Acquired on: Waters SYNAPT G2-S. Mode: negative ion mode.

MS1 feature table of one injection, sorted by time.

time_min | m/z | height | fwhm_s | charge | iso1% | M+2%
7.46 | 116.973 | 1.1e2 | 1 | - | - | -
7.48 | 284.265 | 1.3e2 | 3 | - | - | -
7.48 | 218.006 | 1.7e2 | 2 | - | - | -
7.49 | 232.924 | 1.2e2 | 4 | - | - | -
7.50 | 201.024 | 1.5e2 | 4 | - | - | -
7.50 | 208.935 | 8.2e1 | 3 | - | - | -
7.55 | 284.266 | 1.5e2 | 1 | - | - | -
7.55 | 232.974 | 1.7e2 | 4 | - | - | -
7.57 | 218.005 | 1.5e2 | 2 | - | - | -
7.58 | 173.013 | 8.8e1 | 1 | - | - | -
7.59 | 116.972 | 1.3e2 | 3 | - | - | -
7.60 | 201.024 | 1.5e2 | 3 | - | - | -
7.60 | 284.265 | 1.4e2 | 1 | - | - | -
7.62 | 232.923 | 1.2e2 | 2 | - | - | -
7.63 | 174.991 | 1.1e2 | 3 | - | - | -
7.67 | 183.066 | 1.2e2 | 4 | - | - | -
7.68 | 82.954 | 1.8e2 | 2 | - | - | -
7.68 | 256.236 | 8.1e1 | 3 | - | - | -
7.77 | 223.027 | 1.7e2 | 2 | - | - | -
7.77 | 232.975 | 1.2e2 | 1 | - | - | -
7.81 | 218.005 | 1.7e2 | 2 | - | - | -
7.81 | 232.924 | 1.6e2 | 4 | - | - | -
7.81 | 183.065 | 1.6e2 | 2 | - | - | -
7.81 | 174.991 | 1.1e2 | 1 | - | - | -
7.81 | 116.972 | 1.4e2 | 4 | - | - | -
7.82 | 201.025 | 1.3e2 | 3 | - | - | -
7.83 | 218.006 | 1.2e2 | 2 | - | - | -
7.83 | 232.976 | 8.3e1 | 1 | - | - | -
7.84 | 59.013 | 9.0e1 | 2 | - | - | -
7.90 | 59.014 | 1.2e2 | 3 | - | - | -
7.92 | 201.025 | 1.4e2 | 4 | - | - | -
7.93 | 218.006 | 1.4e2 | 2 | - | - | -
7.94 | 82.954 | 1.8e2 | 3 | - | - | -
7.98 | 173.012 | 9.3e1 | 2 | - | - | -
7.98 | 284.266 | 9.7e1 | 2 | - | - | -
7.99 | 208.933 | 9.3e1 | 2 | - | - | -
8.01 | 59.013 | 1.4e2 | 2 | - | - | -
8.01 | 232.975 | 8.4e1 | 2 | - | - | -
8.04 | 59.013 | 1.0e2 | 3 | - | - | -
8.04 | 53.214 | 6.4e1 | 2 | - | - | -
8.08 | 223.030 | 1.1e2 | 1 | - | - | -
8.10 | 183.065 | 1.1e2 | 5 | - | - | -
8.11 | 59.014 | 1.4e2 | 1 | - | - | -
8.13 | 116.971 | 1.4e2 | 1 | - | - | -
8.19 | 174.993 | 8.0e1 | 3 | - | - | -
8.21 | 116.972 | 1.2e2 | 4 | - | - | -
8.21 | 201.025 | 1.5e2 | 1 | - | - | -
8.24 | 172.959 | 1.6e2 | 2 | - | - | -
8.25 | 232.924 | 1.2e2 | 1 | - | - | -
8.26 | 59.014 | 1.4e2 | 2 | - | - | -
8.26 | 232.975 | 8.6e1 | 2 | - | - | -
8.29 | 154.948 | 1.6e2 | 3 | - | - | -
8.33 | 284.267 | 1.2e2 | 2 | - | - | -
8.33 | 173.013 | 9.3e1 | 2 | - | - | -
8.35 | 59.013 | 1.4e2 | 2 | - | - | -
8.36 | 201.025 | 5.9e1 | 1 | - | - | -
8.38 | 116.973 | 1.2e2 | 4 | - | - | -
8.43 | 223.028 | 1.6e2 | 2 | - | - | -
8.47 | 84.951 | 7.5e1 | 1 | - | - | -
8.47 | 284.269 | 9.4e1 | 2 | - | - | -
8.48 | 232.975 | 1.4e2 | 4 | - | - | -
8.51 | 116.972 | 1.3e2 | 12 | - | - | -
8.54 | 223.028 | 1.6e2 | 1 | - | - | -
8.55 | 183.067 | 1.4e2 | 2 | - | - | -
8.57 | 59.013 | 1.7e2 | 2 | - | - | -
8.58 | 201.026 | 1.6e2 | 2 | - | - | -
8.60 | 232.925 | 1.7e2 | 7 | - | - | -
8.63 | 223.028 | 1.2e2 | 3 | - | - | -
8.65 | 82.954 | 1.4e2 | 5 | - | - | -
8.65 | 201.025 | 1.1e2 | 2 | - | - | -
8.65 | 183.067 | 1.6e2 | 4 | - | - | -
8.66 | 116.972 | 1.7e2 | 4 | - | - | -
8.68 | 284.267 | 1.5e2 | 3 | - | - | -
8.73 | 223.028 | 8.7e1 | 2 | - | - | -
8.74 | 201.023 | 1.1e2 | 2 | - | - | -
8.75 | 232.923 | 1.0e2 | 1 | - | - | -
8.76 | 59.013 | 1.4e2 | 4 | - | - | -
8.77 | 154.946 | 1.6e2 | 1 | - | - | -
8.77 | 218.006 | 1.7e2 | 2 | - | - | -
8.77 | 223.026 | 6.8e1 | 2 | - | - | -
8.79 | 116.972 | 1.4e2 | 2 | - | - | -
8.80 | 223.029 | 1.3e2 | 5 | - | - | -
8.82 | 141.019 | 1.2e2 | 4 | - | - | -
8.82 | 256.235 | 6.9e1 | 3 | - | - | -
8.86 | 232.973 | 1.5e2 | 1 | - | - | -
8.87 | 220.997 | 1.0e2 | 1 | - | - | -
8.90 | 201.026 | 1.4e2 | 3 | - | - | -
8.92 | 183.066 | 1.4e2 | 4 | - | - | -
8.93 | 223.026 | 8.7e1 | 1 | - | - | -
8.94 | 218.004 | 1.6e2 | 3 | - | - | -
8.96 | 223.029 | 1.3e2 | 2 | - | - | -
8.97 | 232.924 | 1.4e2 | 4 | - | - | -
9.00 | 232.975 | 1.0e2 | 1 | - | - | -
9.02 | 84.952 | 1.1e2 | 1 | - | - | -
9.03 | 183.065 | 1.2e2 | 1 | - | - | -
9.13 | 201.025 | 1.1e2 | 3 | - | - | -
9.13 | 59.014 | 1.7e2 | 2 | - | - | -
9.15 | 94.925 | 9.0e1 | 2 | - | - | -
9.18 | 223.029 | 1.0e2 | 2 | - | - | -
9.20 | 183.066 | 1.6e2 | 2 | - | - | -
9.20 | 145.051 | 7.5e1 | 1 | - | - | -
9.24 | 59.014 | 1.2e2 | 1 | - | - | -
9.26 | 232.977 | 1.4e2 | 4 | - | - | -
9.29 | 59.014 | 1.6e2 | 4 | - | - | -
9.33 | 183.065 | 1.2e2 | 2 | - | - | -
9.34 | 284.267 | 1.7e2 | 1 | - | - | -
9.39 | 201.026 | 1.1e2 | 3 | - | - | -
9.39 | 116.972 | 9.2e1 | 3 | - | - | -
9.42 | 284.269 | 1.3e2 | 4 | - | - | -
9.42 | 59.013 | 1.0e2 | 4 | - | - | -
9.43 | 223.026 | 7.6e1 | 2 | - | - | -
9.44 | 183.066 | 9.1e1 | 2 | - | - | -
9.52 | 218.005 | 1.5e2 | 2 | - | - | -
9.53 | 174.993 | 1.2e2 | 1 | - | - | -
9.56 | 218.005 | 1.5e2 | 2 | - | - | -
9.56 | 116.972 | 9.8e1 | 2 | - | - | -
9.58 | 284.268 | 1.7e2 | 5 | - | - | -
9.60 | 173.013 | 1.5e2 | 3 | - | - | -
9.61 | 232.926 | 1.7e2 | 2 | - | - | -
9.67 | 255.229 | 9.3e1 | 1 | - | - | -
9.68 | 201.024 | 1.7e2 | 2 | - | - | -
9.68 | 218.007 | 1.6e2 | 4 | - | - | -
9.68 | 223.028 | 8.6e1 | 2 | - | - | -
9.69 | 121.029 | 1.3e2 | 1 | - | - | -
9.70 | 232.924 | 1.7e2 | 5 | - | - | -
9.74 | 174.992 | 9.3e1 | 3 | - | - | -
9.74 | 284.266 | 1.2e2 | 3 | - | - | -
9.75 | 256.236 | 1.5e2 | 4 | - | - | -
9.78 | 82.954 | 1.4e2 | 3 | - | - | -
9.79 | 218.007 | 1.3e2 | 4 | - | - | -
9.82 | 232.924 | 1.4e2 | 3 | - | - | -
9.83 | 174.993 | 1.7e2 | 3 | - | - | -
9.84 | 116.972 | 1.2e2 | 2 | - | - | -
9.84 | 84.950 | 6.8e1 | 1 | - | - | -
9.85 | 232.928 | 1.7e2 | 2 | - | - | -
9.87 | 183.066 | 1.4e2 | 1 | - | - | -
9.87 | 173.015 | 1.3e2 | 2 | - | - | -
9.91 | 183.066 | 1.1e2 | 3 | - | - | -
9.91 | 232.927 | 9.4e1 | 2 | - | - | -
9.92 | 84.951 | 7.2e1 | 3 | - | - | -
9.92 | 218.006 | 1.2e2 | 5 | - | - | -
9.95 | 201.025 | 1.4e2 | 3 | - | - | -
9.95 | 174.994 | 1.1e2 | 3 | - | - | -
9.95 | 232.976 | 1.1e2 | 5 | - | - | -
9.96 | 232.926 | 9.2e1 | 2 | - | - | -
9.98 | 232.977 | 1.5e2 | 1 | - | - | -
10.00 | 284.268 | 1.2e2 | 2 | - | - | -
10.02 | 173.014 | 1.2e2 | 2 | - | - | -
10.04 | 59.014 | 1.3e2 | 3 | - | - | -
10.04 | 174.993 | 7.6e1 | 2 | - | - | -
10.05 | 201.026 | 1.5e2 | 5 | - | - | -
10.06 | 145.050 | 1.3e2 | 2 | - | - | -
10.07 | 232.925 | 1.7e2 | 5 | - | - | -
10.09 | 232.975 | 1.3e2 | 1 | - | - | -
10.09 | 116.973 | 1.4e2 | 6 | - | - | -
10.17 | 174.993 | 1.2e2 | 4 | - | - | -
10.17 | 59.013 | 9.8e1 | 3 | - | - | -
10.22 | 178.051 | 1.6e2 | 3 | - | - | -
10.23 | 218.006 | 1.7e2 | 2 | - | - | -
10.24 | 284.269 | 1.7e2 | 2 | - | - | -
10.25 | 232.975 | 1.6e2 | 2 | - | - | -
10.25 | 232.923 | 9.2e1 | 2 | - | - | -
10.27 | 178.051 | 1.2e2 | 1 | - | - | -
10.30 | 59.014 | 1.0e2 | 2 | - | - | -
10.44 | 183.067 | 7.5e1 | 2 | - | - | -
10.44 | 232.926 | 1.5e2 | 8 | - | - | -
10.45 | 201.026 | 1.6e2 | 2 | - | - | -
10.46 | 218.007 | 1.3e2 | 8 | - | - | -
10.48 | 59.014 | 1.5e2 | 4 | - | - | -
10.49 | 183.067 | 1.3e2 | 2 | - | - | -
10.54 | 223.029 | 1.3e2 | 2 | - | - | -
10.55 | 232.925 | 1.5e2 | 4 | - | - | -
10.56 | 218.006 | 1.7e2 | 1 | - | - | -
10.58 | 183.066 | 1.1e2 | 2 | - | - | -
10.58 | 174.992 | 1.2e2 | 2 | - | - | -
10.66 | 201.025 | 1.3e2 | 2 | - | - | -
10.67 | 784.217 | 8.7e1 | 1 | - | - | -
10.69 | 154.948 | 1.0e2 | 2 | - | - | -
10.69 | 284.269 | 1.1e2 | 1 | - | - | -
10.70 | 256.235 | 1.4e2 | 4 | - | - | -
10.77 | 201.024 | 1.5e2 | 1 | - | - | -
10.78 | 59.014 | 1.3e2 | 3 | - | - | -
10.78 | 232.974 | 9.5e1 | 4 | - | - | -
10.83 | 59.013 | 1.6e2 | 2 | - | - | -
10.86 | 173.012 | 1.5e2 | 5 | - | - | -
10.87 | 232.925 | 1.3e2 | 4 | - | - | -
10.88 | 183.066 | 1.2e2 | 4 | - | - | -
10.89 | 172.957 | 1.7e2 | 11 | - | - | -
10.95 | 232.926 | 1.2e2 | 2 | - | - | -
10.97 | 232.923 | 1.4e2 | 1 | - | - | -
10.98 | 174.992 | 1.4e2 | 2 | - | - | -
10.99 | 232.923 | 1.5e2 | 1 | - | - | -
11.01 | 145.051 | 1.1e2 | 2 | - | - | -
11.01 | 223.029 | 1.4e2 | 1 | - | - | -
11.06 | 116.972 | 1.2e2 | 6 | - | - | -
11.09 | 232.924 | 1.4e2 | 6 | - | - | -
11.11 | 237.124 | 5.5e1 | 1 | - | - | -
11.12 | 284.266 | 1.1e2 | 4 | - | - | -
11.15 | 82.954 | 1.6e2 | 4 | - | - | -
11.16 | 201.024 | 1.3e2 | 2 | - | - | -
